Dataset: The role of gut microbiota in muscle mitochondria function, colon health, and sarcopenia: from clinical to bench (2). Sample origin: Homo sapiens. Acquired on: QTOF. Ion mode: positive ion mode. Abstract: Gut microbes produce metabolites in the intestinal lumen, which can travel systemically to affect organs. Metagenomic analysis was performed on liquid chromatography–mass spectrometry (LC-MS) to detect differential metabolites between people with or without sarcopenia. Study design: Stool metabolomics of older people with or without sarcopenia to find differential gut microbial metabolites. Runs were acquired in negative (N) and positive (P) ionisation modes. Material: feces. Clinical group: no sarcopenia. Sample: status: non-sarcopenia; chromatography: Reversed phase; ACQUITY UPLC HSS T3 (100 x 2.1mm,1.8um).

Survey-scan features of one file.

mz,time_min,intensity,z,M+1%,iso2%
201.1,1.75,5.3e2,-,-,-
172.0,1.75,5.0e2,-,-,-
126.0,1.75,4.9e2,-,-,-
277.1,1.75,4.5e2,-,-,-
234.1,1.75,4.1e2,-,-,-
55.1,1.75,2.9e2,-,-,-
219.1,1.76,1.4e3,-,-,-
180.1,1.76,1.2e3,-,-,-
195.1,1.76,9.2e2,-,-,-
173.0,1.77,1.1e3,-,-,-
160.1,1.77,9.3e2,-,-,-
131.1,1.77,1.3e3,-,-,-
178.1,1.77,8.6e2,-,-,-
250.1,1.77,7.3e2,-,-,-
255.1,1.77,5.2e2,-,-,-
256.1,1.78,9.4e2,-,-,-
114.1,1.78,8.9e2,-,-,-
229.2,1.78,5.6e2,-,-,-
144.1,1.78,5.1e2,-,-,-
281.1,1.78,4.8e2,-,-,-
225.1,1.78,4.5e2,-,-,-
136.1,1.78,2.9e2,-,-,-
165.1,1.79,1.3e3,-,-,-
243.1,1.79,1.1e3,-,-,-
241.1,1.79,1.0e3,-,-,-
147.0,1.79,1.0e3,-,-,-
238.1,1.79,9.6e2,-,-,-
312.2,1.79,8.4e2,-,-,-
271.1,1.79,8.2e2,-,-,-
138.1,1.79,7.7e2,-,-,-
186.1,1.79,6.7e2,-,-,-
399.2,1.79,6.7e2,-,-,-
111.0,1.79,6.1e2,-,-,-
284.1,1.79,6.0e2,-,-,-
279.1,1.79,5.8e2,-,-,-
84.1,1.79,5.6e2,-,-,-
308.1,1.79,5.2e2,-,-,-
293.1,1.79,4.6e2,-,-,-
314.1,1.79,3.8e2,-,-,-
192.1,1.79,3.5e2,-,-,-
330.1,1.79,3.3e2,-,-,-
267.0,1.79,3.2e2,-,-,-
286.1,1.79,3.2e2,-,-,-
256.1,1.80,1.2e3,-,-,-
246.1,1.80,1.1e3,-,-,-
128.1,1.80,7.1e2,-,-,-
324.1,1.80,6.6e2,-,-,-
290.1,1.80,5.2e2,-,-,-
441.2,1.80,4.7e2,-,-,-
257.0,1.80,4.6e2,-,-,-
368.1,1.80,4.4e2,-,-,-
265.1,1.80,4.2e2,-,-,-
83.0,1.80,4.0e2,-,-,-
202.1,1.80,3.3e2,-,-,-
241.1,1.80,3.2e2,-,-,-
215.1,1.81,1.2e3,-,-,-
224.1,1.81,1.2e3,-,-,-
164.1,1.81,1.1e3,-,-,-
118.1,1.81,1.1e3,-,-,-
264.1,1.81,1.0e3,-,-,-
112.1,1.81,9.0e2,-,-,-
377.2,1.81,6.7e2,-,-,-
284.2,1.81,6.2e2,-,-,-
222.1,1.81,5.9e2,-,-,-
780.3,1.81,5.3e2,-,-,-
286.2,1.81,5.0e2,-,-,-
270.1,1.81,4.9e2,-,-,-
372.2,1.81,4.6e2,-,-,-
224.1,1.81,4.5e2,-,-,-
229.1,1.81,4.4e2,-,-,-
400.1,1.81,4.4e2,-,-,-
232.2,1.81,4.3e2,-,-,-
199.1,1.81,4.1e2,-,-,-
213.1,1.81,4.0e2,-,-,-
230.1,1.81,3.9e2,-,-,-
170.1,1.81,3.6e2,-,-,-
323.2,1.81,3.6e2,-,-,-
208.1,1.81,3.5e2,-,-,-
152.0,1.81,3.4e2,-,-,-
367.2,1.81,3.4e2,-,-,-
263.1,1.81,3.2e2,-,-,-
267.1,1.81,3.0e2,-,-,-
140.1,1.81,3.0e2,-,-,-
248.1,1.81,3.0e2,-,-,-
390.2,1.81,2.9e2,-,-,-
197.1,1.81,2.8e2,-,-,-
178.1,1.82,1.3e3,-,-,-
253.2,1.82,1.1e3,-,-,-
312.2,1.82,9.6e2,-,-,-
295.1,1.82,8.9e2,-,-,-
313.1,1.82,7.3e2,-,-,-
243.1,1.82,7.1e2,-,-,-
119.1,1.82,6.1e2,-,-,-
212.1,1.82,5.7e2,-,-,-
392.2,1.82,5.3e2,-,-,-
284.1,1.82,5.0e2,-,-,-
146.1,1.82,5.0e2,-,-,-
373.2,1.82,4.7e2,-,-,-
311.1,1.82,4.5e2,-,-,-
289.1,1.82,3.9e2,-,-,-
282.1,1.82,3.9e2,-,-,-
331.2,1.82,3.7e2,-,-,-
266.1,1.82,3.5e2,-,-,-
148.1,1.82,3.4e2,-,-,-
188.1,1.82,3.4e2,-,-,-
56.0,1.82,3.1e2,-,-,-
130.1,1.82,2.9e2,-,-,-
355.2,1.82,2.9e2,-,-,-
242.1,1.82,2.8e2,-,-,-
329.1,1.82,1.1e3,-,-,-
242.1,1.82,7.6e2,-,-,-
182.1,1.82,7.5e2,-,-,-
280.1,1.82,6.7e2,-,-,-
200.1,1.82,6.3e2,-,-,-
84.0,1.82,5.8e2,-,-,-
226.1,1.82,5.3e2,-,-,-
341.1,1.82,4.2e2,-,-,-
390.7,1.82,4.1e2,-,-,-
342.2,1.82,3.9e2,-,-,-
306.1,1.82,3.8e2,-,-,-
95.1,1.82,3.6e2,-,-,-
210.1,1.82,3.6e2,-,-,-
251.1,1.82,3.2e2,-,-,-
231.1,1.82,3.2e2,-,-,-
116.1,1.83,1.5e3,-,-,-
211.1,1.83,1.2e3,-,-,-
249.1,1.83,1.1e3,-,-,-
199.1,1.83,1.0e3,-,-,-
285.1,1.83,1.0e3,-,-,-
294.2,1.83,9.9e2,-,-,-
240.0,1.83,7.9e2,-,-,-
197.1,1.83,7.4e2,-,-,-
307.1,1.83,4.5e2,-,-,-
236.1,1.83,4.3e2,-,-,-
239.1,1.83,4.3e2,-,-,-
169.1,1.83,3.8e2,-,-,-
250.1,1.83,3.8e2,-,-,-
319.1,1.83,3.4e2,-,-,-
188.1,1.83,3.3e2,-,-,-
322.1,1.83,3.3e2,-,-,-
243.1,1.84,1.3e3,1,26,29
183.0,1.84,1.0e3,-,-,-
112.1,1.84,9.2e2,-,-,-
81.1,1.84,9.1e2,-,-,-
160.1,1.84,8.5e2,-,-,-
316.1,1.84,7.7e2,-,-,-
191.1,1.84,5.1e2,-,-,-
384.1,1.84,4.5e2,-,-,-
81.0,1.84,4.1e2,-,-,-
296.1,1.84,3.7e2,-,-,-
240.1,1.84,3.6e2,-,-,-
213.1,1.84,3.5e2,-,-,-
251.1,1.84,3.5e2,-,-,-
283.1,1.84,3.4e2,-,-,-
220.1,1.84,3.4e2,-,-,-
247.1,1.84,3.3e2,-,-,-
208.1,1.84,3.1e2,-,-,-
309.1,1.84,3.1e2,-,-,-
304.2,1.85,1.1e3,-,-,-
254.2,1.85,7.4e2,-,-,-
254.1,1.85,6.6e2,-,-,-
155.1,1.85,5.4e2,-,-,-
110.0,1.85,5.3e2,-,-,-
205.1,1.85,4.9e2,-,-,-
258.0,1.85,4.7e2,-,-,-
265.1,1.85,3.9e2,-,-,-
151.1,1.85,3.6e2,-,-,-
181.1,1.85,3.4e2,-,-,-
221.1,1.85,3.3e2,-,-,-
125.1,1.85,3.1e2,-,-,-
151.1,1.86,8.7e2,-,-,-
139.1,1.86,8.1e2,-,-,-
157.1,1.86,4.1e2,-,-,-
153.1,1.86,3.8e2,-,-,-
248.1,1.86,2.6e2,-,-,-
74.1,1.87,4.2e2,-,-,-
172.0,1.87,4.1e2,-,-,-
101.0,1.87,3.8e2,-,-,-
154.1,1.87,3.6e2,-,-,-
80.0,1.87,3.5e2,-,-,-
185.1,1.87,3.2e2,-,-,-
261.1,1.87,6.5e2,-,-,-
356.1,1.87,5.9e2,-,-,-
204.1,1.87,4.1e2,-,-,-
526.2,1.88,4.6e2,-,-,-
290.2,1.88,3.9e2,-,-,-
231.1,1.89,1.3e3,-,-,-
127.1,1.89,1.3e3,-,-,-
225.1,1.89,5.5e2,-,-,-
97.0,1.89,3.3e2,-,-,-
331.9,1.89,3.1e2,-,-,-
232.0,1.90,1.1e3,-,-,-
181.0,1.90,9.3e2,-,-,-
53.0,1.90,4.2e2,-,-,-
249.1,1.91,9.5e2,-,-,-
71.0,1.91,7.9e2,-,-,-
158.1,1.91,7.1e2,-,-,-
113.0,1.91,5.3e2,-,-,-
143.0,1.92,7.6e2,-,-,-
141.0,1.92,4.9e2,-,-,-
